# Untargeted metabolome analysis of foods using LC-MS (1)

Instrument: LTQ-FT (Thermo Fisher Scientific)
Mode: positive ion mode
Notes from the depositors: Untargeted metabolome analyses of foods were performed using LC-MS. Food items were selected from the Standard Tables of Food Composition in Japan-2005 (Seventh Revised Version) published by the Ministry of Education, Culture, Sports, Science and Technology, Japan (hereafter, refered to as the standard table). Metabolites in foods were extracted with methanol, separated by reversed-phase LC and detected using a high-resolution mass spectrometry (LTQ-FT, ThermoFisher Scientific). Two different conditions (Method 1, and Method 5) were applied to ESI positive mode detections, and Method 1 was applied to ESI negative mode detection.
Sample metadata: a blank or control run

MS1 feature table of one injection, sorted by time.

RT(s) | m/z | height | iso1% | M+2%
2742 | 1112.778 | 5.6e3 | - | -
2742 | 1112.376 | 5.1e3 | - | -
2742 | 986.950 | 3.7e3 | - | -
2744 | 789.224 | 5.3e3 | - | -
2744 | 908.642 | 3.2e3 | - | -
2744 | 987.151 | 3.0e3 | - | -
2744 | 1112.172 | 2.9e3 | - | -
2746 | 613.848 | 6.8e3 | - | -
2746 | 552.463 | 4.8e3 | - | -
2746 | 761.022 | 4.4e3 | - | -
2746 | 424.975 | 3.7e3 | - | -
2748 | 908.141 | 5.1e3 | 87 | -
2748 | 1112.578 | 4.0e3 | - | -
2750 | 430.243 | 3.0e3 | - | -
2752 | 613.817 | 6.3e3 | - | -
2752 | 908.307 | 4.7e3 | - | -
2754 | 789.181 | 5.4e3 | - | -
2754 | 552.435 | 4.5e3 | - | -
2754 | 394.600 | 3.8e3 | - | -
2754 | 424.951 | 3.7e3 | - | -
2754 | 460.365 | 2.9e3 | - | -
2759 | 760.420 | 4.9e3 | - | -
2761 | 613.831 | 6.6e3 | - | -
2761 | 552.450 | 4.5e3 | - | -
2761 | 394.609 | 3.6e3 | - | -
2761 | 1381.065 | 3.4e3 | - | -
2761 | 424.963 | 3.3e3 | - | -
2763 | 613.806 | 6.6e3 | - | -
2766 | 394.622 | 3.6e3 | - | -
2768 | 690.544 | 6.0e3 | - | -
2768 | 552.441 | 4.0e3 | - | -
2768 | 424.957 | 3.1e3 | - | -
2779 | 690.565 | 6.0e3 | - | -
2781 | 789.231 | 5.4e3 | - | -
2782 | 613.856 | 6.6e3 | - | -
2782 | 552.473 | 5.0e3 | - | -
2782 | 394.623 | 3.8e3 | - | -
2782 | 424.981 | 3.6e3 | - | -
2782 | 325.210 | 3.3e3 | - | -
2786 | 613.838 | 5.9e3 | - | -
2790 | 613.864 | 4.1e3 | - | -
2793 | 424.976 | 3.8e3 | - | -
2793 | 1381.106 | 3.6e3 | - | -
2795 | 552.465 | 4.8e3 | - | -
2797 | 1381.087 | 4.1e3 | - | -
2799 | 266.232 | 3.5e3 | - | -
2799 | 424.965 | 3.0e3 | - | -
2800 | 199.988 | 3.8e3 | - | -
2804 | 789.217 | 5.4e3 | - | -
2804 | 394.616 | 4.5e3 | - | -
2804 | 502.238 | 3.2e3 | - | -
2806 | 613.834 | 6.2e3 | - | -
2806 | 552.456 | 5.0e3 | - | -
2806 | 460.383 | 3.1e3 | - | -
2808 | 690.559 | 6.8e3 | - | -
2808 | 613.827 | 4.3e3 | - | -
2808 | 424.959 | 2.9e3 | - | -
2809 | 789.203 | 5.1e3 | - | -
2809 | 920.738 | 3.0e3 | - | -
2811 | 690.537 | 5.5e3 | - | -
2811 | 613.812 | 5.3e3 | - | -
2811 | 789.185 | 4.3e3 | - | -
2813 | 552.438 | 3.7e3 | - | -
2813 | 424.952 | 3.3e3 | - | -
2817 | 249.206 | 3.9e3 | - | -
2817 | 1393.833 | 3.0e3 | - | -
2820 | 552.459 | 4.9e3 | - | -
2820 | 424.970 | 4.4e3 | - | -
2820 | 394.617 | 4.3e3 | - | -
2822 | 392.287 | 5.9e3 | - | -
2824 | 325.210 | 3.6e3 | - | -
2824 | 266.232 | 3.2e3 | - | -
2826 | 552.469 | 5.4e3 | - | -
2827 | 424.976 | 4.3e3 | - | -
2827 | 394.621 | 4.0e3 | - | -
2829 | 502.239 | 2.9e3 | - | -
2834 | 967.533 | 3.1e3 | - | -
2843 | 266.232 | 3.8e3 | - | -
2844 | 1125.867 | 4.6e3 | - | -
2848 | 424.955 | 4.0e3 | - | -
2848 | 394.602 | 4.0e3 | - | -
2850 | 1125.883 | 5.7e3 | - | -
2850 | 1125.632 | 4.5e3 | 78 | -
2852 | 266.232 | 2.9e3 | - | -
2853 | 1126.386 | 3.1e3 | - | -
2853 | 424.968 | 3.1e3 | - | -
2857 | 789.196 | 6.1e3 | - | -
2857 | 1381.043 | 4.1e3 | - | -
2857 | 460.373 | 3.3e3 | - | -
2859 | 920.725 | 2.9e3 | - | -
2864 | 552.446 | 5.2e3 | - | -
2864 | 424.962 | 4.5e3 | - | -
2864 | 394.609 | 4.3e3 | - | -
2864 | 479.848 | 3.0e3 | - | -
2864 | 502.226 | 2.9e3 | - | -
2870 | 1353.991 | 4.2e3 | - | -
2875 | 789.212 | 5.7e3 | - | -
2875 | 394.614 | 3.7e3 | - | -
2875 | 460.382 | 3.2e3 | - | -
2877 | 266.232 | 3.6e3 | - | -
